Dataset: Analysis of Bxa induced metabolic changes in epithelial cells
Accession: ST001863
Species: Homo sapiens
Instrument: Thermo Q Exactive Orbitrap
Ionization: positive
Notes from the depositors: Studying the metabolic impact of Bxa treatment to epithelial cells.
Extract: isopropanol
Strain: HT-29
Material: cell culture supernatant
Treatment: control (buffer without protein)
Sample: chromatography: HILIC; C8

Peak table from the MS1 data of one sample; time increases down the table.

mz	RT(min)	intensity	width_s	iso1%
330.301	8.58	3.2e4	33	-
399.251	8.58	2.9e4	15	-
150.058	8.58	2.3e4	23	-
276.119	8.59	1.3e5	5	13
74.096	8.59	1.1e5	8	-
123.080	8.59	8.0e4	21	-
102.128	8.59	4.5e4	33	-
146.980	8.59	3.4e4	32	-
482.406	8.59	3.0e4	34	-
526.432	8.59	2.3e4	32	-
143.959	8.60	1.4e5	5	-
191.040	8.60	4.8e4	10	-
162.076	8.60	4.4e4	11	-
228.196	8.60	3.5e4	13	-
226.951	8.60	2.7e4	9	-
171.186	8.60	2.2e4	15	-
438.379	8.61	2.6e4	35	-
203.081	8.61	1.1e5	55	-
140.996	8.61	1.1e5	11	4
144.982	8.61	7.2e4	34	-
152.071	8.61	5.9e4	14	9
242.077	8.61	5.8e4	6	10
100.076	8.61	2.4e4	36	-
511.328	8.62	8.0e4	5	47
434.189	8.62	4.4e4	5	17
238.907	8.62	2.5e4	9	-
143.959	8.63	1.5e5	3	-
316.321	8.63	1.2e5	33	-
141.983	8.63	8.3e4	10	4
116.972	8.63	3.7e4	11	-
188.979	8.63	2.0e4	11	-
161.970	8.63	9.4e4	7	4
142.991	8.63	4.5e4	10	-
306.895	8.63	3.0e4	9	-
166.086	8.64	5.0e4	33	-
104.071	8.64	1.4e5	2	4
347.156	8.64	1.4e5	4	13
145.954	8.64	5.8e4	10	-
262.180	8.64	3.4e4	34	-
143.959	8.65	1.4e5	4	-
163.133	8.65	1.4e5	17	-
369.138	8.65	2.4e4	4	-
226.105	8.67	6.3e4	4	13
86.096	8.67	1.0e5	10	-
144.102	8.67	5.7e4	4	11
168.099	8.68	2.3e4	3	-
151.035	8.69	1.6e5	1	-
110.009	8.69	1.1e5	1	-
156.102	8.69	1.7e5	1	-
296.046	8.69	2.9e4	11	-
83.060	8.70	4.3e4	3	-
272.945	8.70	1.9e4	2	-
237.033	8.71	1.9e4	3	-
197.041	8.71	2.1e4	3	-
257.939	8.72	8.7e4	7	11
262.165	8.72	3.2e4	4	15
130.086	8.72	1.3e5	5	6
286.089	8.72	6.1e4	7	-
215.051	8.72	5.1e4	10	-
354.064	8.72	2.0e4	6	29
269.961	8.73	2.6e4	8	-
100.024	8.74	1.4e5	8	11
146.030	8.74	1.2e5	8	14
383.930	8.74	3.0e4	4	-
74.530	8.74	2.2e4	6	-
182.963	8.74	2.0e4	5	-
405.957	8.74	1.9e4	7	42
250.950	8.75	1.9e5	8	26
82.014	8.75	1.6e5	7	8
286.959	8.75	8.3e4	5	33
82.537	8.75	8.2e4	5	-
364.931	8.75	8.1e4	7	-
355.980	8.75	5.9e4	4	39
411.925	8.75	2.8e4	5	-
412.921	8.75	2.7e4	4	41
200.973	8.75	2.7e4	5	-
425.953	8.75	2.7e4	4	-
270.958	8.75	2.7e4	9	-
270.946	8.75	2.2e4	4	-
218.984	8.75	2.2e4	7	-
296.943	8.75	2.1e4	4	-
159.560	8.75	2.0e4	5	-
71.029	8.75	1.9e4	5	-
73.532	8.75	1.4e5	6	-
268.961	8.75	1.1e5	7	-
291.977	8.75	7.7e4	7	20
314.954	8.75	7.6e4	5	36
268.948	8.75	5.7e4	4	-
382.929	8.75	5.5e4	4	-
309.975	8.75	5.1e4	4	-
410.924	8.75	5.1e4	4	-
496.909	8.75	3.6e4	4	-
384.926	8.75	3.2e4	4	-
400.939	8.75	3.2e4	4	-
311.971	8.75	2.9e4	6	-
245.995	8.75	2.8e4	5	-
142.035	8.75	2.5e4	8	-
497.910	8.75	2.4e4	4	-
269.949	8.75	2.3e4	4	-
169.046	8.76	8.0e4	9	5
323.091	8.76	5.8e4	9	15
423.955	8.76	4.6e4	4	-
366.928	8.76	3.4e4	6	28
332.964	8.76	2.6e4	5	-
498.907	8.76	2.4e4	4	-
210.072	8.76	2.3e4	10	-
239.016	8.76	3.8e4	9	22
382.941	8.76	3.4e4	8	-
244.998	8.76	3.3e4	5	-
365.932	8.76	3.0e4	6	-
424.956	8.76	2.2e4	4	-
84.011	8.76	2.1e4	7	-
152.032	8.76	2.0e4	8	-
310.976	8.76	2.0e4	6	-
301.037	8.76	1.9e4	8	24
226.987	8.77	2.6e4	6	-
252.948	8.78	4.7e4	9	-
158.118	8.79	3.2e4	26	-
147.076	8.80	1.2e5	17	-
166.053	8.80	8.3e4	6	-
533.341	8.80	7.4e4	5	59
162.112	8.81	1.8e5	2	-
86.096	8.81	7.8e4	7	-
454.110	8.81	6.2e4	24	-
289.293	8.83	6.1e4	34	-
318.938	8.83	3.8e4	11	27
111.012	8.83	2.7e4	4	-
152.038	8.83	2.0e5	3	-
163.133	8.83	1.2e5	17	10
248.149	8.83	2.8e4	4	-
148.133	8.84	3.2e4	4	-
317.325	8.84	2.4e4	34	-
118.065	8.87	3.4e4	36	-
410.121	8.88	1.9e5	5	18
380.908	8.89	2.0e4	6	39
152.947	8.90	6.8e4	2	-
241.964	8.90	5.3e4	9	-
353.947	8.91	2.9e4	5	-
184.094	8.91	1.9e4	6	-
266.928	8.92	9.2e4	10	11
334.915	8.92	2.7e4	10	-
240.967	8.93	3.8e4	9	20
198.940	8.93	2.3e4	9	-
152.947	8.94	9.7e4	2	-
119.090	8.94	8.3e4	3	-
216.951	8.94	6.2e4	10	14
302.135	8.94	3.7e4	4	-
328.898	8.94	3.4e4	9	-
257.977	8.94	5.5e4	10	-
346.909	8.95	2.3e4	9	-
81.520	8.95	6.7e4	10	-
396.886	8.95	3.8e4	10	20
458.856	8.95	2.5e4	9	-
156.042	8.95	2.4e4	3	-
369.925	8.96	3.7e4	7	-
555.354	8.96	1.1e5	5	48
70.013	8.97	3.1e4	10	-
273.917	8.97	2.0e4	10	-
129.979	8.98	5.9e4	10	-
232.928	8.98	1.9e5	9	5
90.526	8.98	2.4e4	9	-
97.991	8.99	3.0e4	10	-
138.055	8.99	1.2e5	4	8
344.876	8.99	7.3e4	13	-
102.970	8.99	3.5e4	10	-
298.042	8.99	2.9e4	18	18
156.042	8.99	2.4e4	1	-
282.905	9.00	2.0e5	20	5
474.834	9.00	3.3e4	9	-
256.948	9.00	2.3e4	9	-
273.955	9.00	2.3e4	7	-
152.947	9.00	1.1e5	4	-
412.863	9.00	3.9e4	18	-
170.958	9.00	1.9e4	11	-
126.990	9.01	7.2e4	11	-
362.886	9.01	3.1e4	8	-
168.016	9.01	2.4e4	10	-
480.851	9.01	2.2e4	17	-
385.902	9.02	3.7e4	8	-
245.150	9.02	1.0e5	3	13
296.046	9.02	4.3e4	14	-
118.083	9.02	3.0e4	1	-
189.135	9.03	3.8e4	3	-
152.947	9.04	9.9e4	7	-
132.102	9.05	1.4e5	3	-
81.520	9.07	4.3e4	12	-
202.039	9.08	5.9e4	5	-
235.165	9.08	1.5e5	3	11
156.042	9.08	1.4e5	4	6
119.083	9.09	5.2e4	6	9
139.098	9.11	9.9e4	4	6
286.140	9.11	3.1e4	6	14
309.138	9.11	3.1e4	5	22
151.035	9.12	1.1e5	11	-
577.367	9.14	1.2e5	4	59
418.880	9.15	2.0e4	18	-
265.177	9.16	1.3e5	7	11
255.047	9.17	3.2e4	8	-
350.893	9.18	5.6e4	20	-
296.046	9.18	6.6e4	8	-
220.935	9.18	5.4e4	12	-
288.922	9.18	3.1e4	10	-
152.118	9.18	2.0e4	12	-
158.027	9.19	1.1e5	30	-
194.154	9.19	3.1e4	15	-
239.149	9.19	2.1e4	12	-
132.102	9.20	1.8e5	12	-
163.133	9.22	1.4e5	10	-
171.085	9.22	3.5e4	10	-
100.112	9.22	2.1e4	11	-
74.096	9.22	9.5e4	14	-
152.947	9.22	7.3e4	4	-
141.000	9.22	3.7e4	14	-
140.962	9.22	2.4e4	11	-
296.989	9.23	2.8e4	5	-
300.960	9.23	2.4e4	4	-
263.013	9.23	7.2e4	5	7
269.063	9.23	3.4e4	6	-
250.178	9.23	2.2e4	9	18
430.918	9.23	1.9e4	5	-
278.978	9.24	5.9e4	6	-
284.995	9.24	2.0e4	4	-
320.005	9.24	3.7e4	5	-
243.027	9.25	8.6e4	6	-
309.138	9.26	2.5e4	4	-
367.183	9.27	2.0e5	3	13
158.092	9.27	5.0e4	1	-
130.097	9.27	5.5e4	1	-
599.882	9.27	5.0e4	7	12
264.143	9.27	3.6e4	3	8
175.114	9.28	8.1e4	2	-
157.108	9.28	2.7e4	2	-
175.114	9.29	8.6e4	3	-
281.054	9.29	5.3e4	9	-
343.024	9.29	4.0e4	7	-
437.258	9.30	1.5e5	6	13
599.380	9.30	8.5e4	6	22
409.160	9.30	2.8e4	7	-
132.102	9.30	1.2e5	4	-
132.077	9.30	6.3e4	7	-
583.272	9.30	2.3e4	5	-
241.061	9.31	4.1e4	6	9
213.075	9.31	2.6e4	7	-
213.066	9.31	2.7e4	5	-
158.092	9.32	2.0e5	5	-
130.097	9.32	1.6e5	3	-
523.343	9.32	1.5e5	4	18
387.178	9.32	1.1e5	5	12
243.094	9.32	5.1e4	6	-
339.149	9.32	3.4e4	4	19
545.325	9.32	7.0e4	5	17
561.290	9.32	7.0e4	4	16
179.090	9.32	5.9e4	7	-
157.108	9.32	5.9e4	3	-
350.228	9.32	4.9e4	5	-
735.401	9.32	2.6e4	4	24
277.082	9.32	2.2e4	8	-
697.454	9.33	3.2e4	3	41
176.118	9.34	9.3e4	4	20
719.436	9.34	2.8e4	4	-
318.214	9.34	1.1e5	4	14
110.071	9.35	8.3e4	1	-
219.083	9.35	3.6e4	8	-
363.247	9.36	2.7e4	4	14
175.115	9.36	1.5e5	6	-
132.102	9.36	1.3e5	2	-
158.027	9.37	7.4e4	3	-
409.205	9.37	5.0e4	10	21
148.043	9.37	4.4e4	4	-
322.155	9.38	5.2e4	3	10
162.112	9.38	8.1e4	11	-
143.997	9.39	1.2e5	11	-
542.247	9.39	2.2e4	4	21
332.230	9.39	1.8e5	4	15
170.081	9.39	1.5e5	2	-
175.124	9.39	9.3e4	7	-
368.136	9.39	2.7e4	7	18
178.059	9.41	1.9e5	2	-
370.155	9.42	5.7e4	7	-
352.171	9.42	2.3e4	8	-
282.905	9.42	1.9e4	9	-
304.138	9.43	1.1e5	4	23
607.269	9.43	5.3e4	4	25
240.029	9.43	1.8e5	8	-
156.072	9.44	3.2e4	5	-
349.094	9.44	3.0e4	6	-
170.081	9.44	1.8e5	8	-
245.150	9.44	6.1e4	6	11
221.124	9.44	5.5e4	8	-
166.086	9.45	3.0e4	17	-
175.115	9.46	5.2e4	9	-
156.073	9.46	3.3e4	4	-
217.050	9.46	3.2e4	4	-
262.011	9.47	4.3e4	7	-
621.394	9.47	1.3e5	4	56
200.041	9.47	5.5e4	11	-
158.081	9.48	2.5e4	12	-
610.268	9.49	4.4e4	6	22
314.643	9.49	2.4e4	4	25
571.257	9.49	5.3e4	4	25
86.096	9.50	8.3e4	9	7
111.055	9.50	4.3e4	7	-
628.279	9.50	3.6e4	6	-
115.087	9.51	9.2e4	7	6
157.074	9.51	6.0e4	10	7
340.130	9.51	3.6e4	5	18
189.135	9.51	1.8e5	3	6
201.160	9.51	1.9e4	4	-
163.144	9.53	7.1e4	4	7
128.107	9.53	2.1e4	4	-
145.134	9.54	7.7e4	4	7
72.081	9.54	4.9e4	16	-
522.709	9.54	2.7e4	4	-
419.692	9.54	2.4e4	5	-
148.110	9.54	1.2e5	6	-
194.033	9.54	3.7e4	9	-
215.088	9.54	3.1e4	6	-
511.718	9.54	2.6e4	4	-
101.107	9.54	2.6e4	4	-
415.210	9.55	9.5e4	4	-
359.165	9.55	7.9e4	6	-
689.322	9.55	7.6e4	5	-
623.377	9.55	6.7e4	3	-
486.235	9.55	6.2e4	7	19
404.219	9.55	5.9e4	3	25
441.673	9.55	4.5e4	4	31
426.702	9.55	4.3e4	4	-
503.735	9.55	4.2e4	4	40
514.726	9.55	4.1e4	4	-
580.288	9.55	3.9e4	4	40
430.682	9.55	3.9e4	5	36
515.218	9.55	2.9e4	3	24
692.269	9.55	2.7e4	4	33
496.245	9.55	2.3e4	3	-
569.298	9.55	2.3e4	3	-
302.183	9.55	2.0e4	8	-
219.170	9.55	1.9e4	6	-
645.359	9.55	1.5e5	4	24
185.069	9.55	7.4e4	5	7
508.217	9.55	4.7e4	6	19
477.773	9.55	4.2e4	3	-
525.717	9.55	3.6e4	4	53
530.199	9.55	3.5e4	7	20
112.076	9.55	2.7e4	5	-
226.086	9.55	2.3e4	8	-
368.129	9.55	2.2e4	5	-
606.753	9.55	2.0e4	5	60
331.166	9.56	1.8e5	5	13
521.235	9.56	1.5e5	5	17
667.341	9.56	1.1e5	4	30
683.306	9.56	8.0e4	4	30
437.192	9.56	4.8e4	4	38
353.148	9.56	4.6e4	4	-
591.279	9.56	3.2e4	4	62
602.271	9.56	3.1e4	4	50
527.252	9.56	2.7e4	5	-
191.077	9.56	1.7e5	6	7
510.244	9.56	1.6e5	4	36
293.219	9.56	1.1e5	4	13
426.201	9.56	9.5e4	4	-
315.201	9.56	9.2e4	5	-
499.755	9.56	8.3e4	4	63
541.236	9.56	5.5e4	5	26
518.227	9.56	5.4e4	4	38
337.183	9.56	5.4e4	4	19
661.324	9.56	5.3e4	3	-
507.236	9.56	4.7e4	4	49
415.711	9.56	3.6e4	3	26
315.188	9.56	3.5e4	4	-
440.200	9.56	3.1e4	4	43
232.069	9.56	3.1e4	8	-
131.083	9.56	3.1e4	5	-
559.246	9.56	3.0e4	7	-
521.737	9.56	3.0e4	4	81
429.209	9.56	2.9e4	4	28
492.744	9.56	2.8e4	4	40
515.228	9.56	2.5e4	4	-
418.218	9.56	2.4e4	4	-
624.380	9.56	2.3e4	4	-
605.279	9.56	2.2e4	4	-
690.326	9.56	2.1e4	4	-
698.286	9.56	2.1e4	5	23
324.165	9.56	2.0e4	7	-
173.453	9.56	1.9e4	4	-
132.090	9.57	3.8e4	5	-
203.150	9.57	3.1e4	4	-
147.109	9.57	1.3e5	2	-
130.091	9.57	1.9e4	7	-
130.082	9.58	4.3e4	1	-
85.084	9.59	7.3e4	2	-
175.115	9.59	2.6e4	5	-
147.109	9.59	7.9e4	2	-
130.089	9.60	4.5e4	6	-
147.118	9.61	4.0e4	1	-
227.137	9.62	2.5e4	4	-
309.166	9.63	3.5e4	9	21
366.151	9.63	3.2e4	6	34
175.123	9.63	2.5e4	4	-
156.080	9.63	2.3e4	7	-
434.949	9.64	5.6e4	4	59
